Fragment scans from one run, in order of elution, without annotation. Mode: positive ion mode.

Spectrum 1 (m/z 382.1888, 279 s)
(382.1914 100), (261.1455 25), (322.1689 20), (321.1668 20), (185.0322 19), (321.1338 19), (201.1253 17), (222.9869 17), (323.1533 17), (133.1007 17)

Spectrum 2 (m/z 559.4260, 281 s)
(117.0905 100), (175.1331 99), (557.2794 77), (541.3929 70), (89.0615 43), (133.0841 39), (176.1361 33), (143.1048 30), (243.1404 30), (233.1789 25)

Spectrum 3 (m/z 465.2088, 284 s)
(465.2130 100), (119.0858 10), (207.1371 8), (349.1447 8), (241.1798 8), (325.2142 8), (407.1960 8), (267.1575 7), (265.1851 6), (133.0960 6)

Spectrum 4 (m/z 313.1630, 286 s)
(313.1613 100), (99.0835 11), (265.1497 9), (95.0514 8), (93.0679 8), (242.2473 8), (293.2052 8), (114.0076 7), (171.0050 7), (311.2347 6)

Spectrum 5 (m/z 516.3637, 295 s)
(171.1370 100), (514.3586 20), (497.3322 18), (172.1404 12), (133.0854 4), (498.3362 4), (89.0585 3), (177.1106 2)

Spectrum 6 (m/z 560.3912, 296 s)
(171.1372 100), (558.3845 42), (541.3583 20), (172.1402 13), (542.3623 6), (133.0851 5), (89.0590 4), (560.3917 3), (177.1120 2)

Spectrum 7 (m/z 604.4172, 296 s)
(171.1371 100), (602.4109 56), (585.3844 17), (172.1408 12), (89.0588 6), (133.0849 5), (586.3875 5), (604.4153 4), (177.1107 2)

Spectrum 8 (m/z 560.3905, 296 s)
(171.1372 100), (558.3847 40), (541.3573 19), (172.1404 10), (133.0850 5), (89.0588 5), (542.3615 4), (177.1111 2)

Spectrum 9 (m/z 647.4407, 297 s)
(171.1371 100), (647.4407 31), (629.4113 20), (172.1405 11), (133.0848 8), (630.4157 6), (89.0591 6), (177.1120 3), (303.2165 2)

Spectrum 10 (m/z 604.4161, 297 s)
(171.1370 100), (602.4109 57), (585.3840 15), (172.1398 11), (133.0852 6), (89.0589 6), (586.3889 5), (604.4149 4), (177.1100 2), (303.2162 2)

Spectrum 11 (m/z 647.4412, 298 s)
(171.1372 100), (647.4408 20), (629.4111 13), (172.1399 10), (133.0849 8), (89.0593 6), (630.4136 4), (177.1104 2)

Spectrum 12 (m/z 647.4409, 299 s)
(171.1373 100), (647.4413 22), (172.1403 11), (629.4107 10), (133.0847 6), (89.0587 6), (630.4144 5), (177.1102 3)

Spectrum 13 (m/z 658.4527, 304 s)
(391.2839 100), (373.2726 77), (309.2578 54), (355.2637 53), (337.2515 22), (392.2863 21), (171.1365 19), (655.2904 17), (310.2583 16), (356.2646 15)

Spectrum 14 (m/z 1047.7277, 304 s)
(391.2839 100), (373.2704 91), (657.4451 74), (355.2619 59), (309.2578 52), (658.4524 36), (392.2894 31), (337.2544 17), (374.2751 16), (356.2687 15)

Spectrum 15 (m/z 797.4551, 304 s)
(391.2830 100), (408.3097 52), (413.2667 47), (373.2734 45), (355.2630 35), (309.2559 34), (392.2859 28), (797.4521 25), (411.2493 18), (409.3116 17)

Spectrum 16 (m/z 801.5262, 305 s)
(413.2650 100), (411.2500 73), (391.2836 23), (414.2699 22), (412.2529 18), (373.2737 15), (408.3084 11), (392.2860 11), (801.5272 10), (355.2600 9)

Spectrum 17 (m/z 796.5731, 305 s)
(411.2493 100), (391.2838 50), (406.2952 39), (413.2643 34), (371.2580 33), (412.2534 27), (373.2722 25), (389.2668 22), (408.3099 20), (309.2554 16)

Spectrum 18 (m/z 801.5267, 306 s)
(411.2502 100), (413.2662 46), (412.2523 29), (414.2693 11), (391.2849 8), (801.5262 5), (799.5125 5), (797.4501 4), (309.2584 3), (355.2603 3)

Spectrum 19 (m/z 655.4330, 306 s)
(371.2568 100), (389.2698 60), (325.2500 44), (147.1154 27), (355.2612 26), (391.2838 23), (390.2730 19), (372.2644 19), (326.2567 16), (353.2451 14)

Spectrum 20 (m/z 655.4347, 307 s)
(371.2592 100), (325.2507 76), (389.2672 62), (353.2448 36), (98.9823 34), (372.2571 31), (343.1327 22), (655.4337 17), (326.2534 17), (390.2686 15)

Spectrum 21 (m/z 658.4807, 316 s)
(117.0888 100), (175.1315 56), (185.1550 44), (233.1725 39), (133.0829 22), (186.1537 20), (99.0788 19), (330.2074 19), (143.1040 18), (646.9134 15)

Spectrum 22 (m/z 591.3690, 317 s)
(591.3687 100), (589.3496 35), (545.3624 12), (89.0573 11), (255.1368 9), (133.0870 8), (256.2064 7), (546.3665 7), (392.3046 6), (411.2679 6)

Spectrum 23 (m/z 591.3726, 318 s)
(591.3687 100), (589.3645 37), (321.2463 9), (294.8098 9), (275.2078 8), (375.8907 8), (195.1232 8), (391.1610 7), (369.2162 7), (87.0427 7)

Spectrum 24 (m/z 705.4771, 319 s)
(357.2769 100), (358.2784 31), (375.2848 14), (135.1144 11), (247.1695 10), (703.4237 7), (195.1350 7), (339.2613 7), (357.1657 7), (275.2035 6)

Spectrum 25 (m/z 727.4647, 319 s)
(415.2798 100), (416.2881 26), (433.2830 16), (323.2599 16), (724.3204 10), (725.3378 9), (357.2827 8), (358.2714 7), (703.2816 6), (434.2981 6)

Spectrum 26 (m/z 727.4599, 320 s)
(415.2820 100), (416.2849 25), (323.2562 20), (433.2902 17), (413.2677 9), (724.3270 8), (725.3268 7), (417.2962 6), (357.2785 6), (410.3315 6)

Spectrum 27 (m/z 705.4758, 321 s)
(357.2763 100), (358.2816 31), (373.2721 10), (375.2885 8), (355.2633 6), (195.1366 4), (321.2532 4), (357.2122 4), (340.2750 3), (175.1470 3)

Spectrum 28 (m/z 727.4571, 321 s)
(415.2810 100), (413.2675 33), (416.2815 20), (433.2981 19), (414.2709 16), (725.3272 9), (434.2959 8), (323.2569 8), (724.3298 5), (415.2249 4)

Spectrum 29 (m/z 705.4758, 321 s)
(357.2780 100), (358.2828 27), (355.2609 24), (373.2758 11), (375.2906 7), (215.1808 6), (356.2641 6), (339.2660 5), (225.1625 4), (171.1383 4)

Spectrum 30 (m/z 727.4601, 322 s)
(415.2812 100), (413.2636 29), (416.2881 23), (433.2898 13), (414.2682 10), (725.3425 9), (724.4197 9), (357.2812 7), (723.3933 5), (667.2952 5)

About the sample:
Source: Homo sapiens
Instrument: maXis impact HD
Preparation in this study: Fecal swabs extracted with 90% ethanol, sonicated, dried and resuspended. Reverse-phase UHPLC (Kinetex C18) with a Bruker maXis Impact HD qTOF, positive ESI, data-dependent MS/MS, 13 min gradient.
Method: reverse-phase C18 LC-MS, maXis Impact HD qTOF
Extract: 90% ethanol-water
Material: stool (fecal swab)
Data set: American Gut Phase 1 - Metabolomics
Accession: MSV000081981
